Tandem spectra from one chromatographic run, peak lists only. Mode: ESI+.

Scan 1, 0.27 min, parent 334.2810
91.0584:0.313 95.0878:0.334 117.0700:0.253 119.0868:0.232 133.1042:0.202
134.9990:0.232 157.0602:0.192 159.1238:0.263 181.1165:0.202 191.1788:0.182
194.1383:0.212 205.1923:0.222 220.9800:0.232 255.0650:0.283 256.1005:0.182
273.1025:0.283 277.1385:0.212 283.1081:0.192 287.2299:0.283 289.2564:0.253
291.9490:0.202 295.1447:0.232 311.1969:0.253 312.1954:0.202 328.9845:0.283
332.2267:0.273 332.2632:1.000 334.2775:0.677

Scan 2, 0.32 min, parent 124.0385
84.9588:0.107 124.0391:1.000

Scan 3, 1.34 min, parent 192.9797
90.9470:0.128 96.0935:0.076 100.9903:0.076 103.0464:0.100 119.9508:0.086
128.9656:0.093 132.9583:0.177 134.9416:0.069 135.0416:0.228 142.9547:0.121
146.9990:0.131 150.9646:0.093 158.0460:0.100 158.9981:0.100 164.0273:0.128
164.9818:0.263 165.0070:0.076 166.1123:0.093 167.0234:0.069 167.9829:0.080
173.9610:0.159 174.9902:0.069 177.0079:0.069 177.1086:0.042 191.0182:0.055
192.9812:1.000

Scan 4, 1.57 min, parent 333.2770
79.0518:0.078 151.0985:0.089 165.1407:0.081 168.9977:0.124 190.1332:0.085
198.0882:0.097 212.1316:0.097 220.9368:0.078 226.9353:0.074 227.9616:0.089
228.0151:0.081 239.1600:0.093 239.2354:0.101 248.8967:0.097 259.0078:0.081
269.8745:0.074 287.1542:0.109 287.2407:0.093 289.2529:0.093 312.9921:0.089
313.2786:0.078 315.1739:0.101 327.0506:0.116 327.8990:0.097 329.1926:0.085
330.8812:0.151 331.2576:0.531 333.2805:1.000

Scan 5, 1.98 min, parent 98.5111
77.9970:0.221 82.0014:0.233 87.0034:1.000 96.0086:0.737

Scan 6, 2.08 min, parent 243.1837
102.0910:0.209 113.9619:0.044 118.9389:0.041 149.0159:0.039 159.9334:0.050
177.9565:0.058 191.0603:0.072 195.0175:0.074 195.9647:0.050 200.9206:0.052
200.9712:0.083 202.8955:0.055 205.1196:0.074 218.9815:0.063 220.9597:0.055
243.1835:1.000

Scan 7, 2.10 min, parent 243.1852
84.0835:0.100 100.9911:0.084 102.0903:0.372 118.9401:0.134 123.1194:0.234
158.9954:0.092 161.9837:0.092 177.9544:0.050 184.1757:0.105 185.0343:0.155
193.1428:0.167 195.9738:0.113 200.9728:0.368 201.1922:0.109 207.0276:0.092
208.1472:0.134 217.0746:0.088 218.9858:0.105 243.1868:1.000

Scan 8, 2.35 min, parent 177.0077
97.9890:0.164 106.9914:0.180 119.0428:0.484 131.0017:0.156 149.0055:0.394
153.9532:0.229 157.9897:0.180 158.0081:0.139 159.0174:0.164 167.0226:0.549
172.9578:0.188 177.0066:1.000

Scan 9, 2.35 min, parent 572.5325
95.0841:0.091 130.9990:0.219 156.9048:0.115 174.9770:0.077 182.9214:0.074
217.0751:0.115 243.0949:0.101 247.9345:0.135 306.0420:0.118 319.1921:0.081
337.0488:0.125 358.4351:0.088 386.4753:0.081 413.1992:0.074 423.6823:0.094
444.7387:0.081 454.9288:0.084 478.4399:0.115 523.9630:0.094 526.5088:1.000
527.0034:0.273 528.8551:0.077 540.6846:0.077 544.5096:0.077 557.2379:0.074
566.4706:0.098 568.9538:0.094 569.1702:0.077

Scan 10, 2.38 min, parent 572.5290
171.0114:0.062 181.0265:0.084 185.0105:0.053 192.9163:0.072 202.0498:0.062
255.0268:0.069 275.9960:0.055 310.1892:0.062 311.1896:0.065 319.1924:0.057
337.2096:0.098 341.1922:0.060 424.0433:0.074 427.2937:0.089 428.9751:0.069
458.0611:0.060 463.5346:0.074 477.7020:0.077 479.9502:0.057 498.4953:0.055
514.1205:0.086 526.4199:0.067 526.5084:1.000 527.0052:0.129 527.5009:0.057
528.0222:0.060 540.5094:0.062 570.8762:0.060

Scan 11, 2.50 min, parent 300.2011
85.0643:0.066 99.0370:0.068 115.0425:0.073 117.0918:0.096 123.0792:0.139
123.1158:0.207 143.0938:0.239 159.0644:0.091 162.0768:0.114 170.9800:0.055
177.0991:0.071 184.1282:0.073 190.1671:0.055 193.1400:0.417 202.1072:0.139
206.1350:0.100 216.1247:0.344 217.1147:0.077 224.9180:0.082 227.1444:0.098
243.1100:0.059 245.1446:0.093 250.1596:0.289 251.1798:0.059 257.2417:0.061
272.1638:0.068 284.2632:0.055 300.2003:1.000

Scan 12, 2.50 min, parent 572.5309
131.0046:0.118 175.9890:0.114 177.9359:0.097 180.0659:0.097 185.9524:0.110
280.9263:0.097 319.1945:0.190 331.9839:0.118 335.1884:0.093 337.2053:0.270
338.2040:0.084 357.2289:0.139 390.0406:0.156 394.9384:0.084 419.2191:0.101
442.4958:0.114 470.1295:0.114 482.1108:0.110 483.7229:0.084 507.5000:0.194
526.5093:1.000 527.0124:0.430 527.2662:0.156 533.2219:0.089 536.4959:0.089
546.1604:0.101 552.9963:0.093 570.2707:0.110

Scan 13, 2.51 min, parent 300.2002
85.0255:0.086 101.0036:0.114 102.0880:0.121 109.0951:0.104 138.9068:0.100
140.1480:0.154 143.0917:0.111 145.0502:0.186 156.0946:0.171 159.0648:0.086
164.1538:0.114 172.9916:0.096 184.1342:0.129 186.9899:0.086 193.1378:0.343
194.1397:0.111 195.1178:0.093 202.1099:0.143 234.1908:0.168 239.2433:0.150
242.1401:0.193 245.1440:0.132 250.1587:0.257 270.2014:0.096 273.0868:0.129
274.0494:0.089 275.2554:0.107 300.1996:1.000

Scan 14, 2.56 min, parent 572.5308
103.0493:0.066 149.0163:0.063 208.0172:0.061 222.1071:0.066 239.0388:0.066
259.9466:0.068 260.0418:0.068 289.0784:0.058 293.1651:0.061 337.2068:0.099
341.2029:0.053 344.9108:0.058 395.9787:0.101 403.1426:0.058 408.9668:0.096
409.2650:0.058 431.9526:0.058 442.9902:0.086 478.0615:0.073 480.7258:0.066
499.2774:0.101 503.5540:0.063 526.5058:1.000 527.0143:0.240 527.2501:0.063
528.0168:0.063 536.0093:0.071 551.9780:0.061

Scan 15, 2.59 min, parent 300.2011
102.0898:0.028 112.9893:0.026 117.0680:0.025 123.1157:0.137 141.9626:0.028
144.0754:0.043 157.0052:0.030 157.1218:0.031 159.0629:0.073 162.0444:0.040
175.0702:0.031 183.0671:0.030 193.1386:0.281 201.9793:0.031 202.1119:0.057
206.1425:0.031 209.9991:0.028 212.9939:0.038 215.9000:0.032 216.1222:0.142
251.1385:0.038 262.2446:0.043 265.1596:0.033 279.9017:0.031 283.1771:0.030
285.2794:0.043 298.1758:0.034 300.2032:1.000

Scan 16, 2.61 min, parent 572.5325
116.0255:0.083 131.0033:0.286 149.0143:0.164 161.1762:0.064 188.0027:0.071
192.0701:0.071 247.9262:0.064 290.0712:0.064 298.9229:0.066 321.2171:0.098
324.0091:0.066 337.2029:0.125 339.2268:0.147 379.9851:0.061 383.0337:0.064
390.9263:0.081 402.2605:0.066 406.9319:0.061 427.1646:0.071 442.4912:0.068
466.0699:0.073 468.1136:0.076 526.5063:1.000 527.0125:0.301 527.5232:0.086
535.5145:0.078 540.5421:0.112 552.4996:0.081

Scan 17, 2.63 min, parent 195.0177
112.9518:0.500 120.0811:0.280 132.9558:0.580 139.9425:0.380 150.0513:0.280
151.0566:0.640 155.9709:1.000 165.0868:0.560 170.9717:0.580 173.9848:0.740
177.1139:0.980 179.1062:0.660 187.0805:0.520 192.1253:0.960

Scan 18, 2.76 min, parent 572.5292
149.0100:0.060 161.0057:0.087 198.0175:0.070 223.0514:0.067 228.9053:0.084
232.9668:0.097 252.0876:0.070 272.9110:0.070 290.9537:0.087 319.1668:0.094
331.2187:0.074 345.0702:0.067 364.3252:0.110 371.0050:0.064 423.0940:0.107
426.2466:0.064 426.9212:0.067 469.0081:0.067 474.9033:0.077 479.2400:0.110
496.3536:0.064 526.5107:1.000 527.0065:0.559 527.2629:0.144 529.8310:0.134
533.4966:0.097 554.8102:0.077 565.9662:0.161

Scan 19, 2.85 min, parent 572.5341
79.0193:0.151 87.0451:0.146 130.9738:0.096 131.0011:0.243 133.0225:0.142
167.0134:0.088 252.1024:0.172 257.0296:0.105 330.9717:0.167 337.2257:0.138
340.2075:0.113 341.1985:0.100 352.8620:0.105 361.9579:0.096 387.9355:0.105
402.8687:0.084 411.9856:0.100 454.9393:0.092 460.0586:0.113 526.5012:1.000
527.0129:0.536 527.1448:0.084 527.4773:0.092 531.1079:0.125 547.0218:0.100
565.9177:0.100 565.9626:0.197 569.1854:0.117

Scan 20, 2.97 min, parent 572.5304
131.0014:0.095 149.0059:0.080 219.0522:0.089 228.9393:0.098 259.0612:0.098
260.9453:0.076 283.9239:0.089 295.1276:0.076 297.0766:0.107 336.1015:0.119
337.2107:0.122 342.9157:0.076 349.2213:0.095 351.1024:0.092 442.1005:0.086
442.2997:0.080 466.2081:0.083 490.1043:0.092 492.8519:0.083 526.3109:0.141
526.5083:1.000 527.0054:0.110 527.9999:0.083 531.4626:0.092 531.5083:0.092
543.4954:0.095 569.3182:0.202 570.3196:0.150

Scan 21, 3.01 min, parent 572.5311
131.0019:0.261 140.0079:0.126 150.0149:0.126 167.0185:0.213 237.9286:0.115
258.1483:0.126 309.1943:0.107 311.1921:0.154 313.1532:0.111 334.8861:0.111
341.9588:0.142 342.9556:0.107 390.9566:0.146 394.4219:0.146 415.1787:0.162
433.0532:0.119 451.4873:0.107 453.9645:0.146 470.9704:0.107 502.0243:0.111
526.4224:0.130 526.5080:1.000 527.0122:0.364 527.5206:0.253 562.5067:0.126
565.9810:0.158 569.3271:0.194 570.3187:0.115

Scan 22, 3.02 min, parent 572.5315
131.0021:0.149 200.1035:0.099 204.0102:0.099 208.9262:0.059 215.8856:0.090
248.9180:0.105 249.0016:0.062 249.1149:0.071 251.0815:0.102 291.1674:0.065
339.9410:0.068 366.3756:0.071 380.9906:0.087 384.9611:0.062 404.0030:0.096
409.8629:0.099 435.1503:0.099 439.4655:0.087 524.1569:0.090 526.5021:1.000
526.5594:0.136 527.0066:0.418 529.3046:0.071 535.5187:0.195 545.9689:0.062
565.9742:0.108 569.5489:0.105 570.3157:0.077

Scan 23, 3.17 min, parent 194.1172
89.0547:0.073 97.0673:0.073 101.9700:0.057 120.9057:0.098 134.0699:0.092
135.0443:0.216 149.0129:0.105 164.9852:0.095 173.0832:0.076 175.0112:0.092
175.0660:0.073 181.1077:0.117 194.1201:1.000

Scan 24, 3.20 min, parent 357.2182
84.0782:0.065 85.0659:0.053 85.0982:0.048 97.0981:0.053 115.0384:0.097
123.1160:0.075 130.9993:0.050 135.1184:0.075 143.0948:0.125 145.0470:0.089
156.1006:0.048 159.0677:0.090 202.1085:0.141 209.0788:0.055 209.1401:0.053
216.1218:0.276 239.0608:0.043 245.1555:0.117 250.1553:0.505 253.0010:0.048
262.9737:0.042 309.0020:0.043 324.2153:0.065 326.6750:0.047 333.2096:0.102
337.2239:0.043 339.2289:0.043 357.2157:1.000

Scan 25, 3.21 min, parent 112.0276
81.9568:0.065 88.0018:0.077 93.0200:0.216 100.9359:0.041 102.0013:0.074
103.0244:0.089 107.0266:0.065 112.0265:1.000

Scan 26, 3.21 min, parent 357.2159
83.0833:0.080 95.0838:0.083 102.0867:0.086 123.0796:0.080 123.1177:0.133
137.1354:0.080 159.0593:0.071 169.0599:0.065 199.0573:0.068 202.1091:0.192
208.0486:0.077 216.0944:0.083 216.1255:0.370 217.1210:0.133 217.9030:0.074
228.9715:0.077 250.1526:0.950 269.1574:0.086 297.1727:0.089 309.1577:0.089
313.3073:0.074 324.2173:0.166 335.2783:0.071 338.2424:0.080 339.2161:0.107
339.2944:0.098 355.2625:0.086 357.2133:1.000

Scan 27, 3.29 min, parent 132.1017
86.0937:0.654 87.0971:0.175 90.9014:0.041 112.0323:0.068 113.9421:0.074
114.0511:0.041 117.9660:0.058 121.0306:0.054 121.9599:0.039 122.0196:0.089
132.1001:1.000

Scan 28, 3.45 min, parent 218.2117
88.0761:0.111 98.9724:0.057 106.0788:0.079 131.0024:0.111 165.0939:0.049
166.9802:0.068 167.0106:0.071 173.0824:0.068 173.9852:0.073 177.0058:0.139
178.0188:0.068 180.8926:0.038 181.8706:0.041 185.9916:0.035 191.0387:0.092
193.9185:0.057 195.0208:0.057 200.1977:0.071 201.1959:0.046 202.9959:0.033
207.1334:0.049 215.0817:0.087 218.2123:1.000

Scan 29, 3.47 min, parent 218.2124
106.0613:0.051 106.0851:0.074 107.0456:0.100 131.0020:0.154 176.0227:0.074
177.0117:0.190 178.0157:0.064 195.0162:0.045 197.1209:0.100 207.1286:0.090
209.1314:0.093 212.9892:0.061 218.2113:1.000

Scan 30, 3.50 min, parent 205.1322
98.9696:0.020 130.9974:0.013 134.9969:0.012 141.9899:0.022 149.9396:0.018
159.9954:0.021 172.0958:0.016 178.0981:0.017 178.1212:0.143 178.9659:0.016
205.1336:1.000

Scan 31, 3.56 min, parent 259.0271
113.0544:0.130 126.0319:0.178 131.0008:0.740 136.9927:0.115 149.0070:0.091
154.9441:0.115 158.0982:0.101 166.9821:0.274 167.0232:0.087 167.9954:0.101
176.9914:0.091 181.0526:0.106 184.9896:0.346 186.9936:0.139 191.9948:0.221
207.1326:0.332 212.1502:0.106 221.0948:0.125 221.1327:0.135 223.0470:1.000
224.0394:0.072 235.0919:0.125 242.0578:0.168 248.9401:0.087 250.0804:0.120
255.0078:0.135 257.2515:0.240 259.0263:0.784

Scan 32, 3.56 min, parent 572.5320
97.0647:0.074 131.0027:0.113 149.0137:0.102 173.9945:0.077 184.0562:0.074
216.0673:0.069 276.1241:0.063 302.1138:0.080 313.9453:0.069 321.9408:0.077
337.2054:0.115 339.2035:0.060 357.2234:0.063 373.0391:0.093 409.2224:0.060
413.9100:0.060 434.0332:0.071 434.2060:0.074 473.2806:0.074 481.1825:0.060
491.2939:0.071 493.0776:0.063 526.5070:1.000 527.0063:0.327 531.4770:0.157
537.1938:0.063 543.9661:0.082 570.1502:0.066

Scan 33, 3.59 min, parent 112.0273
79.0173:0.071 84.0118:0.066 88.9880:0.041 90.0124:0.095 93.0174:0.220
98.0157:0.127 98.9469:0.056 99.0241:0.224 107.0178:0.091 107.0624:0.041
112.0277:1.000

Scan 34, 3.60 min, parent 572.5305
98.9760:0.132 131.0015:0.448 133.0622:0.141 149.0143:0.156 151.9396:0.099
167.0231:0.217 175.9886:0.217 272.1241:0.118 297.9796:0.141 319.1882:0.151
321.2029:0.151 344.9568:0.104 402.9059:0.151 433.9264:0.109 436.1510:0.123
455.9753:0.146 472.9513:0.123 498.4883:0.118 512.7231:0.099 526.5104:1.000
527.0089:0.637 528.5082:0.222 531.5079:0.307 534.4255:0.141 535.7495:0.141
540.5210:0.175 546.1125:0.099 557.1042:0.099

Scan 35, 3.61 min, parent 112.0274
88.9491:0.059 90.0115:0.091 93.0207:0.345 98.9592:0.051 98.9722:0.053
99.0191:0.315 103.0204:0.096 112.0274:1.000

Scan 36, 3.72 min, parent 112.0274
80.0043:0.063 84.0136:0.046 89.0091:0.054 93.0180:0.263 100.0139:0.050
100.9911:0.027 105.0031:0.033 106.0087:0.058 107.0012:0.058 109.0193:0.060
112.0287:1.000

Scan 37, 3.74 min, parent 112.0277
89.0019:0.076 90.9473:0.128 93.0156:0.131 98.0174:0.128 99.0221:0.236
100.9916:0.048 112.0303:1.000

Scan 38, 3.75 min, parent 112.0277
75.8884:0.015 81.0076:0.036 82.9833:0.025 84.0154:0.063 87.9969:0.031
88.9961:0.028 89.0117:0.059 90.0150:0.035 93.0167:0.047 93.1001:0.012
94.0220:0.045 97.0067:0.050 97.0204:0.028 98.0169:0.071 98.9851:0.022
99.0195:0.345 100.0090:0.059 103.0291:0.036 104.0032:0.024 106.0143:0.070
107.0247:0.029 108.0864:0.027 109.0082:0.035 110.0256:0.037 112.0278:1.000

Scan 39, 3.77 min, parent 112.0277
84.0172:0.122 88.9974:0.108 90.0138:0.104 93.0210:0.341 97.0066:0.108
98.0139:0.097 99.0206:0.427 106.0257:0.136 110.0186:0.115 112.0273:1.000

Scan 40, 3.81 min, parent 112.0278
84.0138:0.197 88.0022:0.137 88.9844:0.097 93.0194:0.254 99.0130:0.311
104.0236:0.084 106.0134:0.090 107.0251:0.107 109.0399:0.084 112.0274:1.000

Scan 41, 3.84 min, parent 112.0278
74.9718:0.070 75.0052:0.133 83.9722:0.059 84.0133:0.122 84.0781:0.052
85.9476:0.066 88.0227:0.173 88.9517:0.125 90.9479:0.214 93.0174:0.447
99.0202:0.236 100.0133:0.107 106.0262:0.100 112.0268:1.000

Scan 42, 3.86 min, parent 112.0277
80.0075:0.093 81.0071:0.096 93.0211:0.203 98.0122:0.084 99.0191:0.398
100.0209:0.052 107.0103:0.076 110.0224:0.087 112.0272:1.000

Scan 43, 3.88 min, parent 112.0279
80.0055:0.087 84.0127:0.082 90.0130:0.153 93.0195:0.260 95.0460:0.076
99.0172:0.197 101.0253:0.071 102.0210:0.087 103.0247:0.111 109.0325:0.050
110.0147:0.079 112.0278:1.000

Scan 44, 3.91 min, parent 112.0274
75.0068:0.127 84.0166:0.193 88.0152:0.113 93.0215:0.113 98.0158:0.127
110.0221:0.095 112.0285:1.000

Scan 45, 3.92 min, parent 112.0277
75.0080:0.099 90.9464:0.067 93.0201:0.243 95.9677:0.056 97.0217:0.078
98.0017:0.083 98.0181:0.070 98.9811:0.136 99.0187:0.297 103.0210:0.078
109.0262:0.147 112.0279:1.000

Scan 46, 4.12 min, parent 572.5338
131.0037:0.091 131.9741:0.082 149.0104:0.143 164.9928:0.076 177.1066:0.082
178.0284:0.079 238.9569:0.097 284.9609:0.103 317.1791:0.091 320.0749:0.112
321.2216:0.103 332.0595:0.076 337.2021:0.149 338.2180:0.109 339.2246:0.167
358.2307:0.103 391.3873:0.140 395.4807:0.192 398.9511:0.091 467.9037:0.085
498.2397:0.076 508.5701:0.088 526.5100:1.000 526.9787:0.140 527.0236:0.119
527.5181:0.149 532.6091:0.082 535.4998:0.082

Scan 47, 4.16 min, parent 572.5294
132.0004:0.215 133.9767:0.141 232.9191:0.122 254.9941:0.132 261.1216:0.132
262.2919:0.166 263.0675:0.146 329.0696:0.127 337.2076:0.166 339.2215:0.132
347.0530:0.156 349.2880:0.122 349.9858:0.219 360.9198:0.122 383.9208:0.190
399.0022:0.166 403.1335:0.127 409.4743:0.137 442.4724:0.156 451.5018:0.171
518.5918:0.219 526.5029:1.000 526.9471:0.171 527.0089:0.454 531.5063:0.161
535.4894:0.151 535.5392:0.200 553.0597:0.176

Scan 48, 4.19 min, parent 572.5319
130.9990:0.074 149.0081:0.074 151.0092:0.068 164.9762:0.089 191.1199:0.092
212.9101:0.086 229.9229:0.086 237.9546:0.086 249.0479:0.071 259.9172:0.086
260.9368:0.074 267.0623:0.098 306.9828:0.083 319.1878:0.068 321.2103:0.095
335.1966:0.117 344.9786:0.068 354.0455:0.107 395.9778:0.080 403.0293:0.077
413.8114:0.071 451.4951:0.203 526.5068:1.000 527.0063:0.368 527.5112:0.086
529.3203:0.080 536.0272:0.071 541.2975:0.092

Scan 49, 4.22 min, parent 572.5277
167.0244:0.101 234.9890:0.105 250.9180:0.098 254.9454:0.088 257.9666:0.091
284.8706:0.135 299.1345:0.108 305.1074:0.095 316.9036:0.095 317.1767:0.088
322.0667:0.108 337.1981:0.101 338.2166:0.088 339.2200:0.125 357.2315:0.095
374.0466:0.101 386.4741:0.176 403.9036:0.118 424.6925:0.101 433.9412:0.091
451.4985:0.118 509.0365:0.095 526.5073:1.000 527.0161:0.253 528.5097:0.098
541.0126:0.101 547.0198:0.098 566.9458:0.095

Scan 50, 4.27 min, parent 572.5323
132.0031:0.070 167.0918:0.070 185.9477:0.070 222.9580:0.078 315.9710:0.067
319.2024:0.086 321.9351:0.148 322.9379:0.086 333.0699:0.086 337.2046:0.135
339.9510:0.070 344.0727:0.148 357.2342:0.067 388.0808:0.078 395.9897:0.080
401.9875:0.080 433.4648:0.073 442.7434:0.104 483.0044:0.070 511.2031:0.083
525.8893:0.075 526.5032:1.000 527.0004:0.277 527.5118:0.070 528.5378:0.086
532.0081:0.086 535.5215:0.067 561.5197:0.098

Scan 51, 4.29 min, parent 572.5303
97.8878:0.138 112.9887:0.143 131.0011:0.116 217.9895:0.112 268.1697:0.134
279.0221:0.147 286.1444:0.130 302.8986:0.147 329.1258:0.116 339.9389:0.134
361.9125:0.214 375.2315:0.112 380.1523:0.210 408.9848:0.107 442.9946:0.170
454.9386:0.147 463.0859:0.107 490.9914:0.147 497.2144:0.121 500.4886:0.156
526.4612:0.205 526.5132:1.000 527.0148:0.728 527.5105:0.152 531.3749:0.130
533.6393:0.112 551.1713:0.112 569.2868:0.138

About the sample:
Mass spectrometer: maXis
Run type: blank
Dataset: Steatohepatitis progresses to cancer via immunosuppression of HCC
